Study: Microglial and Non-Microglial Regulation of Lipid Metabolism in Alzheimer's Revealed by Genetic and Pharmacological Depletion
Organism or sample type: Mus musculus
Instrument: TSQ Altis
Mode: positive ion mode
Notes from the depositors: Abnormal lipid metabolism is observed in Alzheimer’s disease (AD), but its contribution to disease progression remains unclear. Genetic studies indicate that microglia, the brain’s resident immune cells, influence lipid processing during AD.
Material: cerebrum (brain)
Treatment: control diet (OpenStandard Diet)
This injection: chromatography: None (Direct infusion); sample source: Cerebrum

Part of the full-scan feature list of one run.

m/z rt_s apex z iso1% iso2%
963.8 566 2.4e5 - - -
990.9 566 2.2e5 - - -
953.8 567 2.7e5 1 78 -
999.4 567 2.7e5 - - -
990.5 567 2.6e5 - - -
993.9 567 2.5e5 - - -
948.3 567 2.5e5 - - -
539.2 567 2.2e5 - - -
642.4 567 1.8e5 - - -
975.4 569 2.6e5 - - -
423.2 569 2.6e5 - - -
542.3 569 2.1e5 - - -
937.5 570 2.7e5 - - -
969.6 570 2.6e5 - - -
961.7 570 2.4e5 - - -
620.4 570 2.1e5 - - -
404.2 570 2.0e5 - - -
581.1 571 2.1e5 - - -
352.2 571 2.0e5 - - -
944.9 573 2.5e5 - - -
360.2 573 2.2e5 - - -
919.9 574 2.7e5 - - -
929.4 574 2.7e5 - - -
966.4 574 2.6e5 - - -
551.0 574 2.6e5 - - -
887.2 574 2.4e5 - - -
617.0 574 2.2e5 - - -
964.5 575 2.6e5 - - -
997.9 575 2.5e5 - - -
510.3 575 2.2e5 - - -
874.9 577 2.7e5 - - -
981.8 577 2.5e5 - - -
957.3 577 2.1e5 - - -
588.4 577 2.0e5 - - -
392.2 577 1.9e5 - - -
911.3 578 2.8e5 - - -
651.0 578 2.7e5 - - -
979.8 578 2.7e5 - - -
981.3 578 2.1e5 - - -
619.8 578 1.7e5 - - -
610.3 578 1.7e5 - - -
946.1 579 2.6e5 - - -
987.4 579 2.5e5 - - -
689.6 579 2.5e5 - - -
590.9 579 1.9e5 - - -
424.2 579 1.9e5 - - -
671.9 579 1.9e5 - - -
499.2 579 1.8e5 - - -
988.5 580 2.6e5 - - -
601.9 580 2.5e5 - - -
904.0 580 2.4e5 - - -
617.9 580 2.1e5 - - -
647.0 580 2.0e5 - - -
921.5 582 2.7e5 - - -
967.2 582 2.6e5 - - -
934.2 582 2.6e5 - - -
996.8 582 2.6e5 - - -
998.4 582 2.5e5 - - -
874.0 582 2.5e5 - - -
890.3 582 2.3e5 - - -
993.4 582 2.0e5 - - -
606.5 582 1.9e5 - - -
494.2 583 1.6e5 - - -
958.2 584 2.6e5 - - -
566.3 584 2.6e5 - - -
979.5 584 2.5e5 - - -
578.1 584 2.5e5 - - -
455.2 584 2.2e5 - - -
539.0 584 2.0e5 - - -
960.5 586 2.8e5 - - -
964.8 586 2.6e5 1 97 -
395.1 586 2.6e5 - - -
563.4 586 2.5e5 - - -
973.3 586 2.4e5 - - -
932.0 586 2.4e5 - - -
614.7 587 2.7e5 - - -
628.4 587 2.5e5 - - -
992.9 587 2.2e5 - - -
640.7 587 1.9e5 - - -
908.7 588 2.8e5 - - -
955.4 588 2.7e5 - - -
970.0 588 2.7e5 - - -
987.9 588 2.6e5 - - -
937.1 588 2.5e5 - - -
543.2 588 2.4e5 - - -
460.3 588 2.0e5 - - -
635.0 590 2.8e5 - - -
981.9 590 2.8e5 - - -
909.6 590 2.7e5 - - -
954.7 590 2.6e5 - - -
646.6 590 2.4e5 - - -
557.2 590 2.2e5 - - -
571.1 590 2.1e5 - - -
495.1 590 2.1e5 - - -
539.3 590 2.0e5 - - -
473.2 590 1.9e5 - - -
949.6 591 2.8e5 - - -
991.0 591 2.5e5 - - -
678.3 591 2.5e5 - - -
591.3 591 2.4e5 - - -
596.3 591 2.3e5 - - -
492.3 591 2.2e5 - - -
931.2 591 2.0e5 - - -
542.2 591 2.0e5 - - -
951.9 592 2.8e5 - - -
690.1 592 2.8e5 - - -
928.2 592 2.7e5 - - -
493.3 592 2.6e5 - - -
611.3 592 2.4e5 - - -
594.4 592 2.3e5 - - -
555.2 592 2.2e5 - - -
560.0 592 2.0e5 - - -
480.3 592 2.0e5 - - -
582.1 592 1.7e5 - - -
605.8 592 1.6e5 - - -
918.4 593 2.7e5 - - -
985.6 593 2.6e5 - - -
965.4 593 2.6e5 - - -
972.0 593 2.5e5 - - -
919.6 593 2.5e5 - - -
454.3 593 2.2e5 - - -
450.3 593 2.1e5 - - -
626.4 593 2.0e5 - - -
475.2 593 2.0e5 - - -
936.1 595 2.6e5 - - -
559.2 595 2.5e5 - - -
981.4 596 2.8e5 1 84 -
937.6 596 2.7e5 - - -
967.3 596 2.7e5 1 91 -
618.2 596 2.3e5 - - -
576.3 596 2.1e5 - - -
368.2 596 1.9e5 - - -
641.4 597 2.6e5 - - -
983.8 597 2.5e5 - - -
394.2 597 2.5e5 - - -
660.4 597 2.0e5 - - -
468.3 597 1.7e5 - - -
950.1 599 2.6e5 - - -
524.1 599 2.5e5 - - -
988.7 599 2.5e5 - - -
457.2 599 2.1e5 - - -
982.0 599 2.1e5 - - -
420.2 599 1.8e5 - - -
998.9 600 2.8e5 - - -
936.6 600 2.7e5 - - -
956.7 600 2.7e5 - - -
966.5 600 2.5e5 - - -
852.9 600 2.5e5 - - -
597.6 600 2.1e5 - - -
644.4 600 1.8e5 - - -
639.2 601 2.8e5 - - -
902.3 601 2.8e5 - - -
947.3 601 2.7e5 - - -
905.2 601 2.6e5 - - -
980.5 601 2.6e5 - - -
922.2 601 2.3e5 - - -
609.1 601 2.3e5 - - -
620.4 601 2.2e5 - - -
664.6 601 1.9e5 - - -
910.9 722 2.6e5 - - -
923.6 722 2.6e5 - - -
969.9 722 2.3e5 - - -
908.0 722 2.3e5 - - -
941.3 722 2.1e5 - - -
953.3 723 2.7e5 - - -
890.2 723 2.4e5 - - -
975.4 723 1.6e5 - - -
550.9 724 2.8e5 - - -
677.0 724 2.6e5 - - -
990.9 724 2.4e5 - - -
552.2 724 2.4e5 - - -
570.4 724 2.1e5 - - -
660.0 724 1.9e5 - - -
594.1 724 1.2e5 - - -
927.2 725 2.7e5 - - -
931.8 725 2.5e5 - - -
955.9 725 2.5e5 - - -
714.9 725 2.5e5 - - -
661.1 725 2.2e5 - - -
931.0 725 2.1e5 - - -
827.9 726 2.7e5 - - -
614.6 726 2.5e5 - - -
566.6 726 2.4e5 - - -
986.4 726 1.7e5 - - -
961.3 727 2.5e5 - - -
618.5 727 2.3e5 - - -
909.3 727 2.3e5 - - -
663.4 727 2.1e5 - - -
990.5 728 2.6e5 - - -
641.9 728 1.9e5 - - -
613.0 729 2.1e5 - - -
602.1 729 2.0e5 - - -
598.1 729 1.9e5 - - -
512.2 729 1.3e5 - - -
962.7 730 2.5e5 - - -
644.7 730 1.9e5 - - -
585.0 730 1.9e5 - - -
581.3 730 1.8e5 - - -
611.6 730 1.7e5 - - -
991.4 731 2.5e5 - - -
988.2 731 2.3e5 - - -
648.2 731 2.2e5 - - -
924.6 732 2.7e5 - - -
947.8 732 2.7e5 - - -
729.0 732 2.6e5 - - -
879.9 732 2.6e5 1 89 -
627.7 732 2.3e5 - - -
559.1 732 2.3e5 - - -
945.0 732 2.3e5 - - -
891.0 733 2.7e5 - - -
940.8 733 2.6e5 - - -
977.9 733 2.4e5 - - -
545.0 733 2.1e5 - - -
975.0 733 2.0e5 - - -
637.1 734 2.7e5 - - -
647.7 734 2.6e5 - - -
975.8 734 2.6e5 - - -
987.9 734 2.6e5 - - -
660.9 734 2.4e5 - - -
555.2 734 2.1e5 - - -
576.0 734 1.9e5 - - -
666.1 734 1.6e5 - - -
512.9 734 1.3e5 - - -
997.9 735 2.7e5 - - -
619.0 735 2.4e5 - - -
988.6 735 2.2e5 - - -
610.3 735 1.6e5 - - -
537.8 736 2.7e5 - - -
639.5 736 2.1e5 - - -
951.0 737 2.5e5 - - -
873.1 737 2.5e5 - - -
690.3 737 2.4e5 - - -
733.9 737 2.0e5 - - -
990.2 737 1.9e5 - - -
650.0 737 1.8e5 - - -
887.1 738 2.4e5 - - -
557.7 738 1.8e5 - - -
556.1 738 1.8e5 - - -
589.8 738 1.8e5 - - -
921.4 739 2.5e5 - - -
992.5 739 2.5e5 - - -
602.5 739 2.4e5 - - -
636.5 739 1.5e5 - - -
920.7 740 2.6e5 - - -
613.0 740 2.4e5 - - -
658.5 740 2.4e5 - - -
952.3 740 2.3e5 - - -
963.8 740 2.2e5 - - -
662.6 740 1.9e5 - - -
554.8 740 1.9e5 - - -
607.0 740 1.8e5 - - -
925.5 741 2.8e5 - - -
726.9 741 2.8e5 - - -
940.0 741 2.4e5 - - -
542.9 741 2.3e5 - - -
563.2 741 2.3e5 - - -
622.5 741 2.2e5 - - -
664.8 741 1.5e5 - - -
539.9 741 1.3e5 - - -
941.0 742 2.8e5 - - -
989.7 742 2.2e5 - - -
650.5 742 2.1e5 - - -
532.8 742 1.9e5 - - -
514.3 742 1.7e5 - - -
582.1 742 1.5e5 - - -
567.5 743 2.5e5 - - -
586.4 743 1.7e5 - - -
592.0 743 1.7e5 - - -
984.7 744 2.7e5 - - -
954.5 744 2.7e5 - - -
953.6 744 2.4e5 - - -
601.9 744 2.3e5 - - -
643.6 744 2.1e5 - - -
589.0 744 1.9e5 - - -
557.2 744 1.9e5 - - -
965.6 745 2.6e5 - - -
983.5 745 2.6e5 - - -
571.3 745 2.4e5 - - -
667.7 745 2.2e5 - - -
726.3 745 2.1e5 - - -
639.1 746 2.6e5 - - -
663.2 746 2.3e5 1 63 -
626.8 746 2.0e5 - - -
616.8 746 1.8e5 - - -
596.0 747 2.5e5 - - -
993.8 747 2.4e5 - - -
933.8 747 2.4e5 - - -
973.3 747 2.4e5 - - -
558.6 747 2.2e5 - - -
542.6 747 1.8e5 - - -
522.9 747 1.5e5 - - -
627.7 748 2.1e5 - - -
564.5 748 1.8e5 - - -
561.9 748 1.3e5 - - -
925.9 749 2.7e5 - - -
936.2 749 2.6e5 - - -
617.2 749 2.6e5 - - -
568.8 749 1.5e5 - - -
978.8 750 2.4e5 - - -
609.5 750 2.2e5 - - -
658.3 750 2.2e5 - - -
500.4 750 1.8e5 - - -
544.5 750 1.5e5 - - -
541.7 750 1.4e5 - - -
875.8 751 2.7e5 - - -
888.9 751 2.6e5 - - -
603.9 751 2.1e5 - - -
685.2 751 2.0e5 - - -
976.1 752 2.5e5 1 97 -
611.2 752 2.5e5 - - -
937.7 752 2.3e5 - - -
633.7 753 2.8e5 - - -
997.0 753 2.7e5 - - -
600.8 753 2.6e5 - - -
570.6 753 2.4e5 - - -
640.7 753 2.2e5 - - -
955.1 753 2.1e5 - - -
644.3 753 2.0e5 - - -
614.1 753 1.9e5 - - -
664.2 753 1.9e5 - - -
608.0 753 1.6e5 - - -
633.0 753 1.6e5 - - -
578.7 753 1.2e5 - - -
917.9 754 2.6e5 - - -
634.1 754 2.6e5 - - -
991.5 754 2.3e5 1 97 -
955.6 754 2.2e5 - - -
997.3 754 2.1e5 - - -
539.2 754 2.1e5 - - -
531.6 754 1.6e5 - - -
924.7 755 2.6e5 - - -
937.0 755 2.4e5 - - -
985.5 755 2.4e5 - - -
977.5 755 2.3e5 - - -
636.6 755 2.0e5 - - -
666.1 755 1.7e5 - - -
520.0 755 1.4e5 - - -
998.9 756 2.8e5 - - -
645.2 756 2.6e5 - - -
571.6 756 2.3e5 - - -
553.6 756 2.0e5 - - -
638.6 756 2.0e5 - - -
587.9 756 2.0e5 - - -
919.3 757 2.8e5 - - -
986.3 757 2.7e5 - - -
945.1 757 2.3e5 - - -
635.5 757 2.2e5 - - -
664.7 757 2.1e5 - - -
594.6 757 2.0e5 - - -
649.1 757 1.9e5 - - -
639.6 758 2.8e5 - - -
958.3 758 2.5e5 - - -
715.2 758 2.5e5 - - -
636.3 758 2.1e5 - - -
560.5 758 2.0e5 - - -
612.3 758 2.0e5 - - -
512.0 758 1.5e5 - - -
974.2 759 2.6e5 - - -
660.8 759 2.3e5 - - -
566.1 759 2.1e5 - - -
939.3 760 2.7e5 - - -
994.2 760 2.7e5 - - -
919.7 760 2.7e5 - - -
593.5 760 2.6e5 - - -
529.9 760 2.5e5 - - -
587.1 760 2.2e5 - - -
599.7 760 2.1e5 - - -
563.7 760 2.0e5 - - -
643.3 760 1.9e5 - - -
618.1 760 1.8e5 - - -
520.4 760 1.7e5 - - -
909.2 761 2.7e5 - - -
519.5 761 2.7e5 - - -
873.1 761 2.6e5 - - -
637.1 761 2.6e5 - - -
995.6 761 2.3e5 - - -
608.4 761 1.7e5 - - -
552.6 761 1.6e5 - - -
997.8 762 2.6e5 - - -
916.3 762 2.5e5 - - -
935.8 762 2.5e5 - - -
702.7 762 2.3e5 - - -
662.7 762 1.9e5 - - -
965.2 763 2.2e5 - - -
594.2 763 2.1e5 - - -
667.8 763 2.0e5 - - -
534.6 763 1.6e5 - - -
718.9 764 2.7e5 - - -
703.2 764 2.5e5 - - -
869.0 764 2.5e5 - - -
659.0 764 2.0e5 - - -
571.8 764 1.2e5 - - -
973.7 765 2.6e5 - - -
979.1 765 2.4e5 - - -
580.8 765 1.9e5 - - -
538.8 765 1.6e5 - - -
666.3 765 1.6e5 - - -
949.2 765 1.4e5 - - -
684.9 766 2.4e5 - - -
641.2 766 2.1e5 - - -
